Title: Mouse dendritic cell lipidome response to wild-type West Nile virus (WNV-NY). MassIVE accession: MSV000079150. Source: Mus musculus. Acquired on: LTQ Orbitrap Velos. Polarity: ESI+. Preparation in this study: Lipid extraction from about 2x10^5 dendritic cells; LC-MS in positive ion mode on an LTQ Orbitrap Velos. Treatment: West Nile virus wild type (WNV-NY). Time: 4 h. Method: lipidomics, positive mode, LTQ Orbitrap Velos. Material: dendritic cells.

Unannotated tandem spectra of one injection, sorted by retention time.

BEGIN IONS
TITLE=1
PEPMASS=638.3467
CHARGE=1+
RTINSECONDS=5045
526.209 3
581.292 12
582.276 100
583.281 6
621.398 12
END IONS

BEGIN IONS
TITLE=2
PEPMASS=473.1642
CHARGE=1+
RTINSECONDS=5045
90.021 6
116.969 20
195.038 100
237.086 30
253.183 6
269.948 7
406.445 7
END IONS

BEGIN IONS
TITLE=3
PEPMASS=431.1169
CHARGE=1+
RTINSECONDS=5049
98.985 100
177.964 3
195.039 4
196.151 3
208.955 26
210.952 8
311.297 6
316.929 29
319.111 4
320.366 3
361.031 7
375.179 5
385.114 3
413.081 47
END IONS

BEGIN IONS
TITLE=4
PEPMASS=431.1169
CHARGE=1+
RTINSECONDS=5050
98.098 2
99.061 3
123.117 3
179.104 2
193.130 2
195.047 4
209.036 4
209.949 2
211.009 5
236.121 2
237.056 78
256.091 2
276.238 3
297.292 4
307.340 3
311.292 8
314.696 2
318.900 50
320.895 100
342.100 2
343.108 13
343.959 3
350.085 3
371.210 8
372.438 2
375.164 38
413.095 76
414.160 12
END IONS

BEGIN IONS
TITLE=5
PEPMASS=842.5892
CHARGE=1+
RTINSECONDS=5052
184.049 87
306.304 18
395.362 24
397.486 23
421.143 20
473.508 16
492.406 16
571.524 40
573.594 38
594.625 19
597.559 22
599.766 22
600.526 16
604.376 19
623.543 17
675.610 18
700.962 16
753.977 30
758.570 17
770.792 21
783.833 58
793.796 17
807.638 26
809.737 26
824.275 100
824.938 86
826.167 45
826.873 24
END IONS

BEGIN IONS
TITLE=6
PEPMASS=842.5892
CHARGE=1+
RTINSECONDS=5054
184.019 21
360.388 16
417.447 22
420.068 24
469.331 29
525.530 21
551.400 20
565.456 24
572.616 23
573.662 19
587.483 27
613.636 18
657.589 27
679.816 21
701.730 16
707.674 25
715.590 18
717.480 26
753.822 15
755.512 16
781.883 20
785.101 35
806.592 45
812.015 20
823.893 33
824.911 100
825.796 39
826.564 17
END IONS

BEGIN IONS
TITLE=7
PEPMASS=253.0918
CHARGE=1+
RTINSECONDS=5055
71.105 3
109.028 8
122.910 5
127.083 4
137.114 3
142.141 3
147.054 3
151.040 11
153.086 3
167.214 6
168.968 9
175.035 18
177.020 33
179.115 7
183.049 9
191.224 3
192.951 99
194.116 11
195.080 36
197.103 8
207.256 15
209.006 3
210.187 6
210.986 96
217.223 14
221.148 10
235.177 100
236.088 9
END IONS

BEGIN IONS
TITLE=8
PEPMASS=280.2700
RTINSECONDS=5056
95.087 6
97.102 3
109.102 6
114.093 4
121.102 3
123.118 5
128.108 5
133.103 3
135.118 3
137.134 3
142.124 4
147.119 3
149.134 4
151.150 4
156.140 3
161.134 3
163.150 4
165.166 5
170.156 3
175.150 3
179.181 4
184.172 3
189.166 2
198.187 2
221.229 2
245.229 32
263.240 55
280.267 100
END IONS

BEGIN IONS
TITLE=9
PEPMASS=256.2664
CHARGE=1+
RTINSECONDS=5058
101.917 16
116.141 20
124.059 5
128.954 5
130.161 6
135.090 4
154.077 11
167.079 5
169.970 5
177.017 11
178.085 7
179.063 5
180.064 19
182.175 9
192.087 5
193.063 18
194.993 4
196.210 19
197.167 5
198.175 7
214.232 14
223.206 10
224.227 23
227.211 4
228.225 43
238.236 100
239.224 45
239.866 4
END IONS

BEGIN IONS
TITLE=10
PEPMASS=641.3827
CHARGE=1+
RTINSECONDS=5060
194.204 8
195.137 100
221.029 9
266.193 9
267.236 18
280.304 10
283.356 41
285.264 8
307.346 9
345.163 10
405.264 9
427.251 12
443.164 8
453.539 14
459.702 12
460.410 9
501.347 17
514.831 22
525.182 13
536.695 16
580.371 16
585.328 27
597.633 16
611.679 9
622.591 38
623.617 78
624.514 27
628.122 8
END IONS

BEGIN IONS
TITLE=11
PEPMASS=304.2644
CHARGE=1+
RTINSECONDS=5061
81.057 6
83.060 5
113.099 12
157.181 8
180.060 11
185.219 5
190.120 4
218.118 13
220.970 5
223.174 7
232.054 6
241.921 8
243.852 17
245.291 7
246.191 11
256.323 6
258.106 10
259.066 10
262.241 10
262.907 6
269.156 13
277.345 9
286.138 100
287.290 53
END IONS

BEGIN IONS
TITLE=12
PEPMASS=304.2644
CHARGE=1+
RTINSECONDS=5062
89.110 7
99.095 6
109.149 6
135.107 9
135.989 6
140.026 5
150.036 7
164.194 12
193.013 14
217.189 5
218.271 6
219.861 34
223.096 17
227.100 16
231.215 10
241.224 15
245.008 15
257.990 10
260.209 17
264.286 6
268.275 39
269.021 6
276.027 6
284.108 13
286.178 100
287.173 53
288.005 24
END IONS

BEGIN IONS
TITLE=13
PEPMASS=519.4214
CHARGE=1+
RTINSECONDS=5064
125.152 4
165.093 5
205.224 7
219.192 5
223.268 8
281.201 6
283.188 18
311.343 14
346.315 6
355.289 5
357.246 4
375.449 4
381.383 5
406.244 5
431.430 11
459.371 18
462.332 5
463.404 5
466.292 5
473.493 5
480.696 9
483.403 7
484.590 13
496.525 8
499.459 5
501.348 100
502.366 38
503.233 25
END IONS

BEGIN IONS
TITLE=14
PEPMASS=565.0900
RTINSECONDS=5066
159.065 2
236.734 2
241.277 4
253.233 3
267.288 3
271.314 13
279.126 6
281.304 37
282.255 4
295.364 2
309.361 38
311.324 2
313.298 2
335.171 16
346.189 2
371.098 47
435.267 3
453.185 5
505.486 5
509.222 100
510.335 6
546.442 5
547.565 30
548.476 7
556.456 3
END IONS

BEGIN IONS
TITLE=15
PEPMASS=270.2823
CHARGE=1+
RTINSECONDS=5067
113.134 5
144.109 3
145.114 6
158.127 100
158.925 3
168.171 5
195.055 6
211.199 8
212.188 3
223.111 2
228.291 12
234.226 5
235.170 4
252.163 26
253.238 15
END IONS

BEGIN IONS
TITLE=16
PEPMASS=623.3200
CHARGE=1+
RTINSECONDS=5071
215.117 3
216.114 3
241.164 4
242.182 5
243.153 3
271.267 5
272.227 5
273.264 3
280.150 2
335.164 7
336.130 8
337.249 4
353.256 3
361.111 5
387.198 2
417.209 48
429.042 12
434.266 9
435.244 4
455.254 2
510.269 8
511.225 36
565.550 3
566.292 24
567.275 100
605.402 5
606.377 4
END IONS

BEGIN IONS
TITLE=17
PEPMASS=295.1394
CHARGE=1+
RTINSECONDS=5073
113.130 3
123.061 5
124.101 3
137.150 3
149.149 11
161.186 3
168.068 3
169.092 3
175.206 6
177.122 5
179.224 5
181.218 4
207.153 15
225.225 4
231.198 6
235.115 19
236.018 5
237.231 5
239.186 9
249.178 9
251.233 5
253.275 8
259.227 23
263.277 5
265.283 4
267.230 15
277.207 100
278.258 34
END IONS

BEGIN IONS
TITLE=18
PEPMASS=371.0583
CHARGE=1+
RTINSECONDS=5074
129.088 3
147.046 3
194.994 20
259.281 8
268.933 3
294.966 12
310.963 9
328.293 3
329.006 100
329.886 2
353.053 17
355.067 29
END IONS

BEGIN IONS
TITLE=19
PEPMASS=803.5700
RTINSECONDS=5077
189.055 4
219.150 100
220.167 79
221.200 16
242.120 4
279.062 7
284.348 4
285.125 5
303.158 4
326.189 4
470.427 8
562.222 17
572.638 9
591.403 5
618.622 4
629.723 4
640.520 5
664.039 6
684.760 4
709.346 5
710.284 7
728.851 6
730.419 5
743.112 8
771.423 5
785.029 20
785.825 50
786.661 36
END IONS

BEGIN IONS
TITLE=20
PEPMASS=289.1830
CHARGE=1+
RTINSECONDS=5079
96.089 4
98.985 15
106.087 11
112.110 5
116.910 28
121.030 10
125.001 8
132.905 8
144.941 11
162.975 12
172.973 72
173.974 7
174.916 100
174.971 7
175.932 9
176.899 5
228.204 5
229.037 11
241.931 4
271.170 5
END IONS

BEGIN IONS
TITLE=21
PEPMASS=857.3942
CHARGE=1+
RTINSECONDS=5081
195.119 10
219.165 15
320.200 6
351.316 16
384.220 7
431.398 14
537.428 9
544.516 7
551.811 12
555.707 12
573.713 8
600.519 9
601.705 7
685.868 8
723.588 6
769.605 15
772.981 10
776.330 6
784.762 8
785.672 7
797.880 14
810.727 11
828.542 10
838.818 36
839.808 100
840.536 8
841.854 7
847.972 8
END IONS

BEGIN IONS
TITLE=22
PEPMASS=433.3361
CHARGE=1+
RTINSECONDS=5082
98.985 39
134.055 4
147.117 9
149.025 100
206.999 4
208.956 5
214.064 4
245.000 13
358.190 4
370.747 4
377.096 12
398.379 4
END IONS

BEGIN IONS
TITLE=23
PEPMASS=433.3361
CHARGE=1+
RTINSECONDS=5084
99.092 32
127.058 89
141.061 90
149.035 31
208.980 7
210.966 4
244.989 3
275.218 96
279.190 11
287.788 4
289.192 100
293.106 51
305.286 4
307.159 31
319.042 9
320.882 60
321.900 5
322.933 42
323.947 4
335.329 7
336.186 3
344.207 4
359.291 6
375.233 4
377.127 28
397.189 5
415.370 31
416.345 19
END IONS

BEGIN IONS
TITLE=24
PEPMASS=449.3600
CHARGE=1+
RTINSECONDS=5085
86.114 18
99.113 43
141.093 100
142.073 99
143.072 16
149.144 10
150.010 9
150.942 4
235.191 5
278.059 5
289.201 55
290.135 90
291.190 94
293.182 4
307.334 9
308.204 35
309.187 40
321.291 4
345.227 9
346.865 4
361.301 4
389.132 8
390.326 4
393.175 6
413.385 4
431.466 41
432.370 9
449.354 10
END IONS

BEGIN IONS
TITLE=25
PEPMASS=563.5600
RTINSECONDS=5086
165.216 16
219.257 9
237.212 38
251.237 13
255.159 14
265.292 10
269.273 7
271.208 7
282.274 100
293.241 55
307.212 7
309.182 8
313.361 21
325.404 9
327.299 19
334.342 6
403.453 11
415.337 7
420.389 6
423.161 27
503.935 11
505.440 7
507.548 57
517.537 14
527.593 8
545.558 76
546.882 67
554.923 7
END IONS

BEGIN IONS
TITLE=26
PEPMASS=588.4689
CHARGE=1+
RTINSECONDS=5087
142.039 32
233.010 9
266.223 6
291.982 7
306.313 6
326.310 10
332.350 6
333.175 10
347.360 7
370.213 17
407.411 18
429.287 11
458.376 7
485.344 6
491.794 6
526.445 8
528.285 18
530.127 9
532.470 16
533.349 8
537.326 8
539.521 7
542.390 12
544.411 7
552.192 12
553.351 14
570.264 66
571.380 100
END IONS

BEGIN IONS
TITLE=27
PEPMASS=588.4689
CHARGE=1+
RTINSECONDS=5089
142.093 100
175.101 14
183.075 16
239.289 15
320.378 12
325.293 15
346.706 12
349.302 21
378.295 19
382.345 21
412.389 26
413.368 14
447.218 12
448.438 13
459.478 14
463.140 12
470.314 14
528.492 37
529.734 38
530.774 14
533.412 19
542.399 28
552.512 15
553.427 16
569.794 22
570.576 98
571.525 92
579.327 15
END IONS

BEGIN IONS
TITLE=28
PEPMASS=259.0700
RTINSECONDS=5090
90.977 10
130.881 8
133.083 14
142.151 7
154.875 11
156.040 5
175.131 45
178.834 12
185.143 18
187.173 5
199.119 34
201.063 23
213.265 29
215.262 19
217.085 8
223.247 18
227.144 78
241.101 100
242.194 18
END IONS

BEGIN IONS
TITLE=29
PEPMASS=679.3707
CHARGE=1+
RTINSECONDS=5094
151.003 6
165.098 13
230.170 12
233.059 6
237.185 8
267.275 12
271.183 11
291.093 6
311.097 8
351.424 6
367.278 12
373.193 12
423.344 11
425.377 6
437.155 12
536.425 6
538.924 12
542.039 21
545.864 9
567.539 6
591.438 10
615.685 8
619.529 24
620.613 9
621.440 10
645.327 11
661.730 77
662.533 100
END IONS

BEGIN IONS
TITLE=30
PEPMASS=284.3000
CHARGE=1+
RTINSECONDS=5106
88.122 2
102.123 3
122.140 2
125.131 3
149.130 2
150.146 4
157.165 2
158.179 18
163.157 3
170.033 2
171.213 3
172.164 4
178.206 3
182.184 2
186.207 3
193.231 2
199.148 3
214.224 3
223.156 3
224.206 4
242.278 3
247.304 6
248.227 19
249.192 58
250.118 3
256.235 14
266.223 46
267.244 100
END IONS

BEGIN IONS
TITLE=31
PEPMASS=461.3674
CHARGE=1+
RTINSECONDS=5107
85.095 29
99.116 26
113.126 6
141.092 66
149.021 7
155.057 45
167.176 2
289.168 100
302.176 6
303.159 72
307.231 29
321.233 36
345.243 4
387.279 2
425.276 2
443.372 8
444.282 4
453.105 4
END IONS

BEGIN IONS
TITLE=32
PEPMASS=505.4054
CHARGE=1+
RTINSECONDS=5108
191.243 3
207.175 4
219.145 2
227.211 3
235.194 2
252.946 3
292.293 2
297.270 4
321.381 4
346.355 3
347.284 5
351.415 2
381.384 3
395.323 4
401.418 3
445.317 4
447.339 4
459.489 3
461.295 4
469.464 4
471.261 3
476.747 3
478.296 10
486.863 5
487.702 38
488.349 100
END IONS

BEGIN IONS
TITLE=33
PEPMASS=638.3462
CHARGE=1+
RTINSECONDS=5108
337.027 4
393.090 9
394.094 8
470.125 2
525.186 8
526.189 25
581.248 13
582.252 100
END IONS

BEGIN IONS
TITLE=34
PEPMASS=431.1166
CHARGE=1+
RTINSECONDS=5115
98.985 100
103.887 3
107.079 3
108.013 3
195.040 5
208.956 21
210.952 10
316.930 21
341.283 3
361.031 7
375.178 5
413.082 41
END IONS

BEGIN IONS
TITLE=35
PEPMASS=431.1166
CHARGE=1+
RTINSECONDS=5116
108.057 3
139.170 3
167.130 2
209.076 5
237.068 77
256.099 2
272.959 4
289.213 4
297.314 5
298.319 3
307.263 4
311.318 7
318.940 28
320.876 82
321.717 8
331.314 4
343.080 23
344.878 5
361.246 4
371.221 13
373.261 5
375.185 72
376.270 4
395.466 8
397.278 5
407.268 2
413.229 100
414.200 18
END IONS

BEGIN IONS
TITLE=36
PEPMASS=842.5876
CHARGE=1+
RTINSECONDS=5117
307.130 16
388.653 16
500.907 18
509.997 33
524.582 22
538.667 21
547.710 17
561.547 30
571.474 44
573.662 40
577.546 21
580.279 21
598.763 22
599.374 15
613.419 29
623.746 17
636.600 18
716.871 15
739.490 23
765.627 27
783.155 38
783.842 34
784.603 26
797.974 20
799.535 28
801.942 20
823.974 51
825.134 100
END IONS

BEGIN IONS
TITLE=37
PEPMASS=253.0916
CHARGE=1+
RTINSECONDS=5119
95.086 13
97.100 4
107.088 5
108.928 100
109.103 9
116.969 65
123.118 7
126.938 9
132.964 51
137.097 5
150.957 18
150.975 7
168.986 35
175.003 5
179.142 4
193.005 10
197.121 4
207.110 5
211.033 23
235.110 52
235.184 7
END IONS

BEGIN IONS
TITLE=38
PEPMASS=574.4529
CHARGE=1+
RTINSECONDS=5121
128.165 100
141.109 13
149.059 12
293.025 22
293.921 13
312.180 11
329.185 16
338.325 30
346.166 16
424.202 18
431.296 18
434.235 12
447.315 56
451.008 12
461.188 17
475.513 20
500.289 17
510.594 11
512.584 13
514.371 47
516.490 19
530.357 11
539.391 25
540.659 11
542.417 11
554.195 14
556.501 97
557.460 81
END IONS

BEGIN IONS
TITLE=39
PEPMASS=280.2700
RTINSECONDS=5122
95.087 6
97.102 3
100.077 2
109.102 6
114.093 5
121.103 3
123.118 5
128.108 4
133.103 2
135.118 4
137.134 4
142.124 4
147.119 3
149.134 4
151.150 4
156.140 3
161.134 3
163.150 4
165.166 6
170.156 3
175.150 3
179.181 4
184.172 3
198.188 3
221.229 2
245.229 34
263.240 55
280.267 100
END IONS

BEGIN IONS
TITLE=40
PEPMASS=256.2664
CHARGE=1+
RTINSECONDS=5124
102.138 5
113.144 3
130.169 4
135.085 5
153.124 12
167.147 2
180.052 25
182.230 8
194.135 5
196.148 26
198.210 5
199.017 4
208.156 6
211.179 3
211.961 2
213.942 14
221.274 7
238.189 100
239.187 39
END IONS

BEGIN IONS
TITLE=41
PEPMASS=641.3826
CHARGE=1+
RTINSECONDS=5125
195.038 68
196.086 7
239.122 5
267.232 8
283.322 17
307.668 6
311.295 6
331.167 5
339.985 10
341.179 8
342.790 6
419.237 7
433.476 5
485.439 10
493.903 6
495.552 7
499.591 8
502.577 9
511.501 9
516.545 7
528.001 8
529.470 7
567.433 9
583.319 15
585.259 30
606.471 7
623.461 100
624.481 83
END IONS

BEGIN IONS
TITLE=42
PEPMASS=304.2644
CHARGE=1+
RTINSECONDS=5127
83.077 3
107.073 16
188.139 5
197.060 6
198.045 8
206.137 10
216.157 18
230.153 7
233.271 6
244.235 19
246.125 8
248.156 7
250.285 5
262.163 17
264.054 18
268.218 46
269.167 13
286.173 100
287.141 68
END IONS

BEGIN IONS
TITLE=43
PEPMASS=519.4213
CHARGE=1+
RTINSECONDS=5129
125.102 5
237.186 7
249.264 8
253.304 9
261.263 9
265.215 14
281.266 9
283.229 13
307.319 10
311.264 15
343.300 6
347.230 7
361.314 8
403.204 6
405.352 5
407.471 5
408.368 8
431.451 5
459.381 12
460.383 8
461.410 15
463.521 5
473.433 8
475.486 8
484.234 8
501.556 100
502.510 38
503.398 42
END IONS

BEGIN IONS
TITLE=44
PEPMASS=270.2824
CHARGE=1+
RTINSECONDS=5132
84.044 5
101.986 2
112.080 4
154.195 4
156.042 2
158.086 100
158.980 3
193.194 2
198.087 4
210.102 10
211.103 3
228.066 7
234.179 5
238.218 3
252.222 33
253.102 22
END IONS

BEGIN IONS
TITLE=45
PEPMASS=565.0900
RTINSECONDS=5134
215.083 4
241.259 7
253.310 4
271.199 6
279.137 6
281.252 34
282.348 5
283.131 2
299.312 7
313.192 2
335.252 15
371.064 62
439.259 3
453.194 8
491.830 3
501.652 3
505.498 2
509.219 100
546.730 8
547.520 17
548.388 15
END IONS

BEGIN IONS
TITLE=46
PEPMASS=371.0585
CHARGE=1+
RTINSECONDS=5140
129.076 2
161.125 2
195.033 22
203.059 3
237.113 2
259.174 9
268.784 4
295.089 12
311.004 8
329.011 100
353.100 20
355.102 30
END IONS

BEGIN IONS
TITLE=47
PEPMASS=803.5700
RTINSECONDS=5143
183.233 11
203.201 7
219.136 100
220.267 73
221.178 24
497.377 10
499.263 8
505.399 5
522.458 6
530.463 5
545.488 8
560.623 14
599.610 9
671.601 12
673.392 8
699.701 9
709.293 5
710.377 16
729.466 8
730.441 22
731.418 11
744.648 12
766.052 6
771.510 7
784.987 9
785.975 61
786.656 33
795.797 7
END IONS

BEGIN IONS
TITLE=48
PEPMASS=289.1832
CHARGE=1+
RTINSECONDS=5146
93.078 5
98.985 12
106.087 13
116.910 19
121.030 15
122.080 5
125.000 13
144.943 7
160.978 8
162.973 7
172.973 100
173.974 11
174.916 93
174.972 7
175.917 6
175.932 6
190.985 10
205.134 6
216.832 7
224.970 9
229.036 27
239.260 5
270.804 5
END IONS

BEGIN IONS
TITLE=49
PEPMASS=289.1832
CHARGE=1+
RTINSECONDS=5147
117.063 6
145.109 8
147.175 11
157.096 6
163.130 5
179.167 14
183.146 4
187.242 4
191.161 7
203.062 5
205.074 11
208.113 13
219.141 3
225.062 13
226.862 9
228.989 100
230.040 15
231.276 31
232.203 15
235.064 6
243.307 17
244.180 11
245.165 11
247.158 14
271.207 88
272.190 60
272.871 6
END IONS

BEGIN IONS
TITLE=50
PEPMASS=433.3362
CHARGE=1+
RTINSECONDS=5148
98.985 69
146.934 3
147.117 9
149.025 100
152.099 4
154.978 4
208.955 10
210.952 15
215.909 4
223.055 6
245.000 18
264.923 4
274.027 4
279.116 7
321.034 8
328.322 4
377.095 9
END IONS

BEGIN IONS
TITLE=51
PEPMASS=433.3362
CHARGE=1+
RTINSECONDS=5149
99.059 23
123.106 3
127.100 73
141.181 66
149.064 16
167.059 3
208.962 6
211.001 3
223.126 2
239.194 4
275.103 94
279.285 4
288.029 9
289.118 100
293.161 32
307.155 25
319.049 11
320.913 55
322.954 54
324.046 4
345.351 3
371.296 3
373.259 4
375.369 3
377.075 23
387.272 3
391.227 4
416.321 16
END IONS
